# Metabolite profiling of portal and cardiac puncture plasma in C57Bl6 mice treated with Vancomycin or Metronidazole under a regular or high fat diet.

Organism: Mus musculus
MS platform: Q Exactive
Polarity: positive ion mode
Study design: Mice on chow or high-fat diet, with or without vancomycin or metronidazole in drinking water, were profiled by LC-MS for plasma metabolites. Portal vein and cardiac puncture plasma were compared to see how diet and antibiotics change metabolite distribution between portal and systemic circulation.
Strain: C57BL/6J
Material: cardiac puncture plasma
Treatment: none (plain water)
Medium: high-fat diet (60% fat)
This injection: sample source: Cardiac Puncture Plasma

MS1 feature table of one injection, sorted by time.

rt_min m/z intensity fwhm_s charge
4.93 239.992 1.6e5 4 -
4.93 366.098 7.2e5 5 -
4.93 259.102 4.4e5 2 -
4.93 275.991 4.1e5 2 -
4.93 335.003 3.5e5 2 -
4.94 163.059 2.0e6 9 -
4.94 427.105 3.5e5 2 -
4.95 291.067 2.6e6 2 1
4.96 290.073 3.6e5 3 -
4.96 640.574 3.2e5 1 -
4.96 199.099 1.6e6 8 -
4.96 383.113 6.3e5 3 -
4.96 219.025 4.1e5 4 -
4.97 145.049 2.6e6 11 1
4.97 137.052 7.5e5 3 -
4.97 272.093 2.8e5 2 -
4.97 137.051 9.2e5 1 -
4.97 160.143 3.0e5 6 -
4.97 410.048 2.9e5 6 -
4.97 244.077 1.3e6 5 -
4.98 97.028 1.0e6 5 -
4.98 344.079 5.3e5 3 -
4.98 85.028 2.1e6 6 -
4.98 136.038 1.0e6 5 -
4.98 651.529 4.6e5 3 -
4.98 270.083 2.6e5 4 -
4.99 360.147 3.9e5 1 -
4.99 127.038 1.5e6 9 -
4.99 109.028 3.2e5 6 -
4.99 160.145 2.3e5 2 -
5.00 652.532 3.5e5 2 -
5.00 154.049 1.9e6 5 1
5.00 144.065 3.8e5 4 -
5.00 616.171 3.5e5 4 -
5.00 204.085 2.9e5 1 -
5.01 83.060 1.0e6 50 -
5.01 551.893 2.0e5 2 -
5.01 126.021 1.8e5 4 -
5.01 625.513 1.1e6 4 1
5.02 630.544 3.8e5 6 -
5.02 146.979 3.5e5 6 -
5.02 613.513 2.0e5 2 -
5.03 623.497 2.6e5 3 1
5.03 244.153 1.7e5 4 -
5.03 240.150 1.6e5 3 -
5.04 227.149 8.1e5 4 1
5.04 149.022 1.7e5 3 -
5.04 291.067 1.9e5 3 -
5.05 599.499 2.3e6 3 1
5.05 271.211 1.6e5 2 -
5.05 580.411 2.3e5 5 -
5.07 216.084 8.0e5 76 -
5.07 130.049 1.8e5 2 -
5.07 136.061 9.4e5 2 -
5.08 601.515 1.0e6 3 1
5.08 81.025 7.7e5 1 -
5.08 269.099 4.3e5 5 -
5.08 660.465 2.7e5 1 -
5.08 466.172 3.2e5 3 1
5.08 551.391 2.6e5 6 -
5.08 631.946 2.1e5 2 -
5.08 449.145 1.9e5 2 -
5.09 152.056 3.1e5 5 -
5.09 474.324 2.0e5 4 -
5.09 181.052 1.9e5 4 -
5.09 212.148 1.8e5 5 -
5.09 494.203 1.6e5 2 -
5.09 136.061 9.5e5 3 1
5.09 522.371 2.8e5 4 2
5.09 196.125 1.8e5 45 -
5.10 577.515 3.8e5 3 1
5.10 575.499 1.4e6 4 1
5.12 226.127 2.0e5 8 -
5.13 202.052 2.4e5 5 -
5.13 416.282 2.1e5 5 -
5.13 391.098 6.8e5 5 1
5.13 602.425 4.1e5 6 1
5.13 284.204 4.0e5 18 -
5.13 390.102 1.8e5 4 -
5.14 256.173 6.4e5 23 -
5.14 631.444 3.0e5 6 1
5.14 493.350 2.1e5 7 2
5.14 291.067 2.5e5 11 -
5.16 204.055 5.2e5 6 1
5.16 159.027 3.9e5 17 -
5.16 602.926 2.2e5 8 -
5.16 284.176 1.7e5 6 -
5.16 328.230 3.8e5 7 1
5.16 307.024 3.2e5 7 -
5.17 573.404 3.5e5 7 2
5.17 219.025 2.7e5 6 -
5.17 305.154 1.9e5 7 -
5.17 74.096 2.1e6 6 -
5.17 85.039 2.3e5 25 -
5.18 79.018 1.5e6 4 -
5.18 283.173 1.1e6 7 -
5.18 81.025 3.9e5 2 -
5.18 320.094 3.1e5 5 -
5.19 300.199 2.3e6 7 1
5.19 239.147 1.5e6 25 1
